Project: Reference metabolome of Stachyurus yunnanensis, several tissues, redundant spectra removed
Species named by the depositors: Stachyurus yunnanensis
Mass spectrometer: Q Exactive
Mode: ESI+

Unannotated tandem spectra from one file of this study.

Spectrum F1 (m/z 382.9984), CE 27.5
#Product m/z	Height
56.9656	8
98.9757	100
116.9861	58
134.9964	18
240.9863	5
258.9975	65
259.9991	5
277.0079	84
278.0100	6
301.0097	4

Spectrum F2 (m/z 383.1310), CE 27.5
#Product m/z	Height
55.0551	1
69.0343	1
70.0658	1
73.0652	1
81.0340	1
85.0289	1
85.0653	1
97.0286	1
101.0602	1
103.0757	1
121.0860	1
221.0765	1
221.0950	1
222.0783	1
383.1307	100

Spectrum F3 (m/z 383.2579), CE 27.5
#Product m/z	Height
67.0550	47
79.0549	38
81.0706	51
91.0547	68
93.0704	100
95.0494	33
95.0860	56
105.0701	77
107.0859	40
119.0857	49
121.1010	59
131.0855	29
133.1012	29
147.0802	32
147.1162	27
151.0751	42
157.1010	36
159.1167	25
165.0907	49
203.1428	31
221.1535	86
383.2546	63

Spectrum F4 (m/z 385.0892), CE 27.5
#Product m/z	Height
67.0447	14
70.4874	34
98.2311	37
124.3498	18
234.6078	15
345.4297	14
385.0897	100

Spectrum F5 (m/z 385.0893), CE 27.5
#Product m/z	Height
118.0350	14
119.0190	11
141.0516	12
159.0616	14
161.0777	20
187.0569	22
193.1377	8
205.0666	10
285.0921	12
287.0733	15
342.7970	9
385.0884	100

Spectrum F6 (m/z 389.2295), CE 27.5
#Product m/z	Height
56.9657	1
70.0659	1
88.0762	1
127.0832	1
132.1021	1
148.0282	1
255.0910	1
267.0882	1
269.1061	1
285.1015	1
302.3061	1
363.1448	1
389.2293	100

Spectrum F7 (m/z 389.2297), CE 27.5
#Product m/z	Height
69.3531	1
191.9252	1
389.2295	100

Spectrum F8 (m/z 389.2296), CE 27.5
#Product m/z	Height
70.0660	1
132.1026	1
258.0165	1
294.0068	1
328.3218	1
389.2295	100

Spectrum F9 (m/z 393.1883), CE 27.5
#Product m/z	Height
55.0551	1
58.0424	1
81.0704	1
91.0548	1
93.0701	1
95.0860	1
105.0701	1
119.0863	1
137.0235	1
145.1005	1
151.0389	2
223.1453	1
245.7667	1
328.7962	1
375.2694	2
393.1879	100

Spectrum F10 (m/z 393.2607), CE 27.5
#Product m/z	Height
50.9327	1
69.1097	5
98.2306	5
375.1381	6
393.2604	100

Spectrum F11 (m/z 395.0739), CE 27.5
#Product m/z	Height
56.9655	16
84.9604	7
98.9757	42
110.9757	13
116.9863	17
128.9863	11
140.9850	6
153.0186	6
170.9958	6
177.0070	10
180.0089	5
207.0322	10
212.9672	5
219.0174	15
225.0428	8
237.0275	23
309.0643	24
323.2441	6
327.0745	100
328.0757	8
395.0746	39

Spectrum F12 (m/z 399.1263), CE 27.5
#Product m/z	Height
56.9656	3
97.0289	2
98.9757	23
116.9862	12
134.9964	6
136.0618	1
172.9438	1
174.9762	1
190.9543	1
214.9533	1
232.9646	2
244.0441	2
250.0945	1
250.9744	1
256.9638	4
274.9744	28
275.9790	1
292.9851	16
348.0697	1
357.1187	2
375.1296	2
399.1260	100

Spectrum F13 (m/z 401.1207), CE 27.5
#Product m/z	Height
70.0660	6
74.1078	5
85.0558	5
86.0972	8
98.9759	9
116.9861	6
125.0166	5
136.0615	5
137.0595	9
247.0484	7
359.9910	7
401.1199	100

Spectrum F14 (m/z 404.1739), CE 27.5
#Product m/z	Height
56.9655	17
98.9757	82
116.9861	67
122.0363	4
134.9964	33
137.0596	50
153.0068	5
226.1110	19
235.0274	67
244.1219	12
253.0380	100
268.1212	4
271.0485	4
276.0543	8
344.1527	7
404.1745	65

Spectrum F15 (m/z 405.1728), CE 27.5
#Product m/z	Height
72.0814	1
79.0548	1
85.0289	1
105.0336	1
165.0907	1
166.0933	1
173.1286	1
188.0700	1
193.0868	1
194.0897	1
259.1104	1
405.1723	100

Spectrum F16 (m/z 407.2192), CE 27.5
#Product m/z	Height
60.9739	86
130.8575	100
162.9498	100

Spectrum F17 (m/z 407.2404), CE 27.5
#Product m/z	Height
67.0549	1
70.0660	2
81.0706	1
88.0764	1
95.0496	1
105.0701	1
107.0858	1
119.0861	1
132.1021	1
146.1175	1
256.2642	1
257.2665	1
295.1516	1
300.2902	1
301.2926	2
309.1673	1
325.1626	1
345.3174	1
407.2402	100

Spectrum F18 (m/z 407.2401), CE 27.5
#Product m/z	Height
55.0551	1
70.0658	1
79.0551	1
81.0705	1
91.0549	1
95.0860	1
146.1176	1
256.2632	1
300.2894	1
301.2937	1
309.1693	1
333.2059	1
407.2400	100

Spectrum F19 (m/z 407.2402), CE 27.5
#Product m/z	Height
70.0658	1
79.0547	1
93.0705	1
95.0496	1
95.0861	1
119.0861	1
127.9471	1
256.2637	1
298.8442	1
407.2401	100

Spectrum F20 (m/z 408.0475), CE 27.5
#Product m/z	Height
119.0192	8
177.0094	14
219.0199	25
235.0000	5
236.0004	5
243.0198	12
259.0001	8
260.0011	11
261.0002	5
261.0304	100
262.0317	10
277.0102	6
278.0114	7
282.9984	13
283.9999	14
284.9973	8
301.0101	18
302.0115	20
303.0087	12
385.0320	16
403.0434	18
404.0437	4

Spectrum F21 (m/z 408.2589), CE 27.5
#Product m/z	Height
60.9054	25
69.9814	45
69.9851	53
77.9520	24
110.9461	32
125.0973	22
137.0967	47
193.1601	28
311.1217	100
372.7627	28

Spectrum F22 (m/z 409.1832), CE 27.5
#Product m/z	Height
409.1830	100

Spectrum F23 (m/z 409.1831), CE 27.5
#Product m/z	Height
277.0349	1
311.1210	1
313.0826	1
331.0914	1
349.1011	1
409.1831	100

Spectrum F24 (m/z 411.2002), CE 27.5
#Product m/z	Height
69.0342	23
85.0290	36
91.0546	11
97.0288	15
105.0702	18
119.0859	17
128.0621	13
143.0854	52
145.1012	17
147.0804	100
157.1008	11
161.0960	79
173.0961	15
175.0753	46
175.1481	15
185.1324	17
189.0911	22
203.1430	69
213.1278	13
231.1378	52
249.1479	9
411.1988	81

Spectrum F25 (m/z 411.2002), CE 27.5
#Product m/z	Height
69.0342	23
85.0290	36
91.0546	11
97.0288	15
105.0702	18
119.0859	17
128.0621	13
143.0854	52
145.1012	17
147.0804	100
157.1008	11
161.0960	79
173.0961	15
175.0753	46
175.1481	15
185.1324	17
189.0911	22
203.1430	69
213.1278	13
231.1378	52
249.1479	9
411.1988	81

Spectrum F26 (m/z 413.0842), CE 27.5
#Product m/z	Height
65.0347	4
70.9114	6
114.0401	5
127.9721	4
135.0556	8
154.0494	20
177.8951	4
407.1163	5
413.0840	100

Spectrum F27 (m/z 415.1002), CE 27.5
#Product m/z	Height
56.9656	33
70.0659	15
98.9758	100
101.0089	12
116.9862	55
119.0191	16
134.9964	23
153.0180	51
161.0295	12
173.0298	13
211.0089	87
229.0199	21
235.0080	39
253.0187	77
256.9642	14
271.0298	23
274.9742	89
292.9857	58
313.0399	55
355.0499	48
373.0595	26
415.1002	85

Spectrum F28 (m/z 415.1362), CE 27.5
#Product m/z	Height
67.0550	1
69.0706	1
81.0703	1
86.0968	1
93.0704	1
95.0860	1
98.9757	1
100.0234	1
105.0704	1
107.0858	1
109.1012	1
119.0859	1
121.1012	1
131.0854	1
133.0663	1
133.1008	1
143.0858	1
145.1003	1
157.1015	1
218.0543	2
371.1660	1
415.1361	100

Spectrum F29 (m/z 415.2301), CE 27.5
#Product m/z	Height
67.0548	1
79.0550	1
81.0705	1
85.0291	1
97.0289	1
97.0656	1
105.0703	1
107.0860	1
127.0393	1
137.0595	1
149.0970	1
153.0179	1
167.0338	1
203.0522	1
235.1701	1
253.1442	1
371.1682	1
415.2300	100

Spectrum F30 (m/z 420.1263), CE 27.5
#Product m/z	Height
56.9656	2
69.0343	1
85.0289	1
98.9700	1
98.9758	5
109.9749	1
110.9758	1
116.9865	3
136.9400	1
153.0183	4
154.9420	2
158.9963	1
219.0181	4
226.9543	1
230.9497	1
237.0279	4
240.9420	5
270.9542	1
303.0752	2
321.0854	3
369.6594	1
420.1252	100
